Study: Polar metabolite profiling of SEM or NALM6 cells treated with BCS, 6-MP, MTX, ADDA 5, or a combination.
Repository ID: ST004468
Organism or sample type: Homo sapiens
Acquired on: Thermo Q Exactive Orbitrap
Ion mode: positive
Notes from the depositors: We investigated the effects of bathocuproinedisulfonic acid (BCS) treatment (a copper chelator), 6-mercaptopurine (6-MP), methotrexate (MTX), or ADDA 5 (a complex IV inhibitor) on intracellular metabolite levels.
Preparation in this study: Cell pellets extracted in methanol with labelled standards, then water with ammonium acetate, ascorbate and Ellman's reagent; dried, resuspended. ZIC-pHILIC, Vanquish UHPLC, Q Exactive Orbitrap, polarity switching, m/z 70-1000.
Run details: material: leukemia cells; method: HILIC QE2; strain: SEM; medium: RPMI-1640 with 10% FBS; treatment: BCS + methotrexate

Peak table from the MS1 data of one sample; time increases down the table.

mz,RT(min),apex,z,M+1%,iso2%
253.027,5.79,1.2e5,-,-,-
228.134,5.79,1.0e5,-,-,-
332.097,5.82,9.1e5,1,13,-
343.113,5.82,5.9e5,1,16,-
246.061,5.82,5.8e5,-,-,-
304.066,5.82,5.1e5,-,-,-
197.092,5.82,2.5e5,-,-,-
348.064,5.82,2.5e5,-,-,-
667.009,5.82,1.9e5,-,-,-
240.050,5.82,1.2e5,-,-,-
380.118,5.82,1.2e5,-,-,-
834.030,5.82,1.1e5,-,-,-
268.092,5.82,1.0e5,-,-,-
144.982,5.84,1.0e6,-,-,-
171.076,5.84,6.8e5,-,-,-
454.054,5.84,6.4e5,1,17,-
369.092,5.84,2.6e5,-,-,-
132.096,5.84,2.2e5,-,-,-
384.085,5.84,2.1e5,-,-,-
199.983,5.84,1.9e5,-,-,-
371.108,5.84,1.9e5,-,-,-
299.087,5.84,1.1e5,-,-,-
186.095,5.87,6.1e5,-,-,-
413.082,5.87,5.3e5,-,-,-
323.087,5.87,2.3e5,-,-,-
395.072,5.87,1.3e5,-,-,-
400.106,5.87,1.2e5,-,-,-
529.077,5.87,1.1e5,-,-,-
697.019,5.89,4.0e5,1,32,-
341.097,5.89,3.7e5,-,-,-
444.124,5.89,3.2e5,-,-,-
398.118,5.89,2.9e5,-,-,-
302.989,5.89,2.6e5,-,-,-
433.096,5.89,2.4e5,-,-,-
188.092,5.89,2.2e5,-,-,-
217.118,5.89,2.1e5,-,-,-
132.106,5.89,2.1e5,-,-,-
535.092,5.89,2.0e5,-,-,-
133.099,5.89,1.9e5,-,-,-
329.061,5.89,1.8e5,-,-,-
344.071,5.89,1.8e5,-,-,-
306.263,5.89,1.6e5,-,-,-
403.097,5.89,1.6e5,-,-,-
527.114,5.89,1.6e5,-,-,-
276.090,5.89,1.5e5,-,-,-
266.011,5.89,1.4e5,-,-,-
389.118,5.89,1.1e5,-,-,-
258.097,5.89,1.1e5,-,-,-
328.112,5.89,1.1e5,-,-,-
96.044,5.89,1.0e5,-,-,-
269.076,5.91,9.4e5,1,13,-
359.108,5.91,7.3e5,1,19,-
367.005,5.91,4.8e5,-,-,-
385.087,5.91,4.6e5,-,-,-
526.022,5.91,3.5e5,-,-,-
346.978,5.91,3.2e5,-,-,-
140.016,5.91,2.3e5,-,-,-
348.994,5.91,2.3e5,-,-,-
537.092,5.91,2.3e5,-,-,-
179.081,5.91,2.2e5,-,-,-
350.002,5.91,2.2e5,-,-,-
441.058,5.91,2.1e5,-,-,-
140.070,5.91,2.0e5,-,-,-
243.050,5.91,1.9e5,-,-,-
620.062,5.91,1.8e5,-,-,-
108.044,5.91,1.7e5,-,-,-
338.097,5.91,1.6e5,-,-,-
289.072,5.91,1.4e5,-,-,-
200.055,5.91,1.4e5,-,-,-
181.049,5.91,1.3e5,-,-,-
173.128,5.91,1.3e5,-,-,-
350.080,5.91,1.2e5,-,-,-
90.547,5.91,1.1e5,-,-,-
194.045,5.91,1.0e5,-,-,-
138.116,5.94,9.6e5,-,-,-
385.069,5.94,8.0e5,-,-,-
319.020,5.94,7.3e5,1,20,-
561.073,5.94,5.6e5,1,37,-
112.039,5.94,3.5e5,-,-,-
284.041,5.94,3.2e5,-,-,-
420.955,5.94,3.0e5,-,-,-
153.042,5.94,2.5e5,-,-,-
679.008,5.94,1.9e5,-,-,-
382.999,5.94,1.8e5,-,-,-
320.999,5.94,1.7e5,-,-,-
318.081,5.94,1.5e5,-,-,-
130.061,5.94,1.5e5,-,-,-
322.103,5.94,1.3e5,-,-,-
223.071,5.94,1.1e5,-,-,-
207.076,5.96,6.6e5,-,-,-
162.076,5.96,6.2e5,-,-,-
419.964,5.96,5.9e5,-,-,-
591.084,5.96,2.6e5,-,-,-
91.107,5.96,2.6e5,-,-,-
335.105,5.96,2.1e5,-,-,-
150.001,5.96,1.9e5,-,-,-
261.060,5.96,1.9e5,-,-,-
787.602,5.96,1.7e5,-,-,-
339.026,5.96,1.6e5,-,-,-
207.017,5.96,1.6e5,-,-,-
154.097,5.96,1.6e5,-,-,-
277.199,5.96,1.5e5,-,-,-
138.122,5.96,1.5e5,-,-,-
165.996,5.96,1.4e5,-,-,-
304.150,5.96,1.4e5,-,-,-
122.006,5.96,1.3e5,-,-,-
297.108,5.96,1.2e5,-,-,-
193.002,5.96,1.1e5,-,-,-
74.087,5.96,1.1e5,-,-,-
272.124,5.99,2.7e5,-,-,-
206.066,5.99,2.3e5,-,-,-
270.060,5.99,1.3e5,-,-,-
139.988,5.99,1.2e5,-,-,-
410.165,5.99,1.2e5,-,-,-
130.086,5.99,1.1e5,-,-,-
285.034,5.99,1.1e5,-,-,-
362.080,6.01,2.2e5,-,-,-
300.064,6.01,2.2e5,-,-,-
181.097,6.01,1.8e5,-,-,-
312.116,6.01,1.5e5,-,-,-
732.552,6.01,1.3e5,-,-,-
762.593,6.01,1.3e5,-,-,-
336.092,6.01,1.1e5,-,-,-
390.103,6.01,1.1e5,-,-,-
227.055,6.01,1.1e5,-,-,-
157.050,6.01,1.0e5,-,-,-
703.573,6.01,1.0e5,-,-,-
502.243,6.01,1.0e5,-,-,-
335.015,6.03,3.7e5,-,-,-
226.071,6.03,1.3e5,-,-,-
406.015,6.03,1.1e5,-,-,-
459.070,6.06,3.6e5,-,-,-
786.598,6.06,3.3e5,-,-,-
789.618,6.06,3.1e5,-,-,-
296.097,6.06,2.8e5,-,-,-
245.113,6.06,2.4e5,-,-,-
254.011,6.06,1.9e5,-,-,-
810.598,6.06,1.6e5,-,-,-
317.134,6.06,1.3e5,-,-,-
296.123,6.06,1.1e5,-,-,-
277.102,6.08,4.5e5,-,-,-
197.064,6.08,3.6e5,-,-,-
209.092,6.08,2.4e5,-,-,-
201.051,6.08,2.0e5,-,-,-
143.034,6.08,1.9e5,-,-,-
746.604,6.08,1.6e5,-,-,-
275.069,6.08,1.5e5,-,-,-
205.082,6.08,1.3e5,-,-,-
664.456,6.08,1.2e5,-,-,-
142.074,6.08,1.2e5,-,-,-
203.082,6.08,1.1e5,-,-,-
347.097,6.08,1.0e5,-,-,-
123.100,6.08,1.0e5,-,-,-
299.123,6.11,4.3e5,-,-,-
260.124,6.11,1.2e5,-,-,-
297.134,6.11,1.1e5,-,-,-
275.123,6.13,4.9e5,-,-,-
272.087,6.13,2.7e5,-,-,-
203.099,6.13,2.7e5,-,-,-
365.091,6.13,2.5e5,-,-,-
336.023,6.13,2.5e5,-,-,-
113.071,6.13,2.3e5,-,-,-
304.113,6.13,1.8e5,-,-,-
173.056,6.16,8.5e5,-,-,-
331.113,6.16,5.6e5,1,22,-
434.935,6.16,3.5e5,-,-,-
353.005,6.16,1.2e5,-,-,-
173.044,6.16,1.2e5,-,-,-
283.078,6.16,1.0e5,-,-,-
292.113,6.18,2.5e5,-,-,-
125.023,6.18,2.3e5,-,-,-
320.078,6.18,2.3e5,-,-,-
215.131,6.18,2.0e5,-,-,-
251.102,6.18,1.8e5,-,-,-
221.092,6.18,1.6e5,-,-,-
191.027,6.18,1.4e5,-,-,-
459.974,6.18,1.3e5,-,-,-
446.112,6.20,3.3e5,-,-,-
202.082,6.20,1.7e5,-,-,-
155.034,6.20,1.7e5,-,-,-
263.102,6.20,1.4e5,-,-,-
122.070,6.20,1.3e5,-,-,-
156.078,6.20,1.2e5,-,-,-
193.159,6.20,1.1e5,-,-,-
146.060,6.23,3.5e5,-,-,-
144.081,6.23,2.7e5,-,-,-
155.090,6.23,2.7e5,-,-,-
159.092,6.23,2.4e5,-,-,-
204.100,6.23,1.8e5,-,-,-
185.044,6.23,1.5e5,-,-,-
170.060,6.23,1.3e5,-,-,-
212.164,6.23,1.0e5,-,-,-
183.076,6.25,7.9e5,-,-,-
516.037,6.25,5.9e5,1,24,-
198.104,6.25,3.9e5,-,-,-
198.076,6.25,2.8e5,-,-,-
556.031,6.25,2.8e5,-,-,-
180.065,6.25,1.8e5,-,-,-
391.043,6.25,1.2e5,-,-,-
289.091,6.25,1.2e5,-,-,-
